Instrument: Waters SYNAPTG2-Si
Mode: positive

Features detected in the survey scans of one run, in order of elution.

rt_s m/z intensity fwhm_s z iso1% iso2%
463 432.057 3.1e3 10 - - -
463 261.134 2.5e3 7 - - -
463 456.484 2.4e3 5 - - -
463 285.102 2.4e3 28 - - -
463 331.224 2.3e3 5 - - -
463 331.059 2.1e3 6 - - -
463 339.129 2.0e3 24 - - -
463 183.032 1.8e3 6 - - -
463 332.060 1.7e3 4 - - -
463 506.319 1.5e3 5 - - -
463 580.649 1.4e3 4 - - -
463 338.067 1.2e3 4 - - -
463 394.072 1.2e3 15 2 73 -
464 520.790 8.4e3 5 - - -
464 520.539 7.0e3 5 2 62 -
464 302.130 4.5e3 5 3 41 -
464 373.174 4.5e3 4 - - -
464 413.093 4.0e3 6 - - -
464 580.312 2.7e3 7 - - -
464 207.043 2.3e3 5 - - -
464 456.235 1.9e3 6 - - -
464 521.288 1.9e3 5 - - -
464 341.139 1.7e3 10 - - -
464 230.135 1.4e3 6 - - -
465 453.204 1.1e4 4 - - -
465 295.163 4.7e3 6 - - -
465 273.182 4.5e3 4 - - -
465 446.261 4.3e3 6 - - -
465 227.105 4.2e3 5 - - -
465 531.010 3.8e3 5 - - -
465 530.760 3.5e3 4 - - -
465 311.140 2.4e3 8 - - -
465 357.128 1.5e3 17 - - -
465 355.118 1.3e3 9 - - -
465 313.144 1.2e3 6 - - -
465 530.275 1.2e3 4 - - -
466 393.153 1.2e4 4 - - -
466 430.058 7.4e3 11 - - -
466 576.081 6.7e3 7 1 53 53
466 490.026 4.9e3 5 1 25 -
466 284.186 2.0e3 4 - - -
466 370.092 2.0e3 16 - - -
466 408.084 1.8e3 24 2 73 -
466 370.486 1.6e3 4 - - -
466 495.387 1.4e3 6 - - -
466 558.064 1.2e3 13 - - -
467 498.103 8.9e3 5 1 36 42
467 454.692 4.8e3 6 - - -
467 361.043 3.4e3 5 2 57 -
467 281.137 2.8e3 16 - - -
467 430.244 2.3e3 4 - - -
467 362.043 2.1e3 5 - - -
467 519.267 1.7e3 5 3 78 -
467 368.597 1.6e3 14 - - -
467 594.578 1.5e3 4 - - -
467 410.611 1.4e3 7 - - -
467 486.533 1.4e3 11 - - -
467 203.055 1.3e3 13 - - -
467 291.123 1.3e3 10 - - -
467 295.112 1.3e3 10 - - -
467 580.528 1.2e3 5 - - -
467 301.142 1.2e3 8 - - -
467 431.164 1.2e3 4 - - -
468 135.044 5.5e3 5 - - -
468 185.108 5.3e3 3 - - -
468 459.697 2.8e3 9 2 48 -
468 462.293 2.3e3 5 - - -
468 419.617 2.2e3 7 2 66 -
468 153.138 2.1e3 4 - - -
468 356.246 2.0e3 14 - - -
468 299.089 2.0e3 13 - - -
468 379.173 1.9e3 13 - - -
468 283.109 1.6e3 9 - - -
468 420.614 1.4e3 7 - - -
468 207.100 1.3e3 17 - - -
468 370.051 1.3e3 7 - - -
469 111.020 4.8e3 35 - - -
469 456.054 4.4e3 5 - - -
469 350.193 3.8e3 4 - - -
469 325.162 3.7e3 15 - - -
469 312.132 3.1e3 12 3 43 -
469 542.313 2.9e3 5 - - -
469 341.141 2.0e3 7 - - -
469 373.120 1.9e3 11 - - -
469 372.275 1.9e3 7 - - -
469 343.146 1.8e3 16 - - -
469 91.053 1.6e3 36 - - -
469 503.037 1.6e3 4 - - -
469 388.176 1.5e3 11 - - -
469 417.543 1.4e3 7 - - -
469 419.118 1.3e3 7 - - -
469 169.083 1.2e3 7 - - -
470 481.263 9.5e3 5 1 23 -
470 299.127 9.3e3 13 2 36 -
470 497.238 7.0e3 5 - - -
470 249.115 5.0e3 5 - - -
470 369.094 4.4e3 17 2 43 -
470 256.212 4.0e3 15 - - -
470 490.289 3.3e3 7 - - -
470 427.123 1.5e3 7 - - -
470 509.432 1.4e3 14 - - -
471 345.152 9.2e3 5 - - -
471 335.106 7.4e3 5 - - -
471 298.635 5.9e3 4 - - -
471 228.176 4.7e3 7 - - -
471 361.129 3.8e3 4 - - -
471 249.153 2.4e3 6 - - -
471 418.043 1.6e3 27 - - -
471 337.115 1.5e3 6 - - -
471 424.119 1.3e3 27 - - -
472 215.126 1.1e4 5 - - -
472 280.509 5.2e3 4 - - -
472 256.152 4.6e3 4 - - -
472 242.135 4.3e3 4 - - -
472 366.096 3.6e3 19 - - -
472 597.021 2.8e3 6 - - -
472 596.924 2.8e3 5 - - -
472 341.146 1.9e3 6 - - -
472 506.319 1.6e3 5 - - -
472 597.124 1.6e3 4 - - -
473 334.068 5.7e3 8 - - -
473 335.072 4.7e3 7 2 34 -
473 128.108 3.7e3 4 - - -
473 527.780 3.1e3 5 - - -
473 311.145 1.7e3 14 - - -
473 391.032 1.6e3 6 - - -
473 209.117 1.6e3 11 - - -
473 438.066 1.3e3 24 - - -
474 199.087 8.9e3 4 - - -
474 503.308 8.0e3 5 - - -
474 525.291 6.1e3 5 - - -
474 541.265 4.9e3 5 - - -
474 534.313 2.7e3 6 - - -
474 527.530 2.5e3 6 2 97 -
474 472.103 2.1e3 5 - - -
474 237.110 1.5e3 33 - - -
475 349.071 9.2e3 5 - - -
475 347.573 6.3e3 5 - - -
475 594.046 6.0e3 4 - - -
475 358.260 4.7e3 6 - - -
475 460.689 3.2e3 10 2 46 -
475 597.037 2.6e3 8 - - -
475 149.096 1.5e3 9 - - -
475 305.137 1.4e3 7 - - -
475 516.019 1.3e3 11 - - -
476 494.285 1.0e4 4 3 82 -
476 501.434 7.1e3 5 - - -
476 411.189 4.9e3 3 - - -
476 167.106 4.9e3 5 - - -
476 596.045 4.6e3 4 - - -
476 459.481 4.2e3 4 - - -
476 459.229 4.1e3 4 - - -
476 323.112 3.4e3 6 - - -
476 210.111 3.2e3 4 - - -
476 564.539 3.1e3 5 - - -
476 539.103 2.8e3 6 - - -
476 326.069 2.8e3 13 2 55 -
476 564.789 2.8e3 5 - - -
476 257.102 2.5e3 4 - - -
476 239.126 1.6e3 16 - - -
476 497.397 1.4e3 10 - - -
476 451.685 1.2e3 10 - - -
477 446.052 3.6e3 5 - - -
477 213.109 1.6e3 9 - - -
477 353.153 1.3e3 8 - - -
479 528.040 7.1e3 5 - - -
479 217.107 7.1e3 6 - - -
479 573.780 4.6e3 4 - - -
479 462.535 4.4e3 6 - - -
479 502.184 3.3e3 4 - - -
479 367.569 2.5e3 5 - - -
479 221.119 1.3e3 10 - - -
480 528.614 9.4e3 6 - - -
480 462.285 5.4e3 5 - - -
480 462.410 5.2e3 6 - - -
480 528.754 4.2e3 6 - - -
480 152.016 4.0e3 5 - - -
480 528.897 2.4e3 6 - - -
480 462.661 2.3e3 6 - - -
480 269.137 2.0e3 22 - - -
480 327.068 1.9e3 11 - - -
481 453.944 8.3e3 9 - - -
481 454.192 7.6e3 6 - - -
481 317.126 7.5e3 12 - - -
481 307.117 4.6e3 8 - - -
481 391.129 4.4e3 5 - - -
481 594.370 4.3e3 5 - - -
481 426.072 2.2e3 8 2 64 -
482 298.199 1.1e4 6 - - -
482 297.083 8.0e3 5 - - -
482 340.250 3.6e3 5 - - -
482 295.586 2.6e3 5 - - -
482 351.144 2.6e3 7 - - -
482 555.225 2.6e3 8 - - -
482 303.092 2.1e3 6 - - -
482 427.070 1.9e3 5 - - -
482 486.039 1.8e3 18 - - -
482 487.038 1.5e3 13 - - -
482 456.558 1.5e3 7 - - -
483 475.445 1.1e4 4 - - -
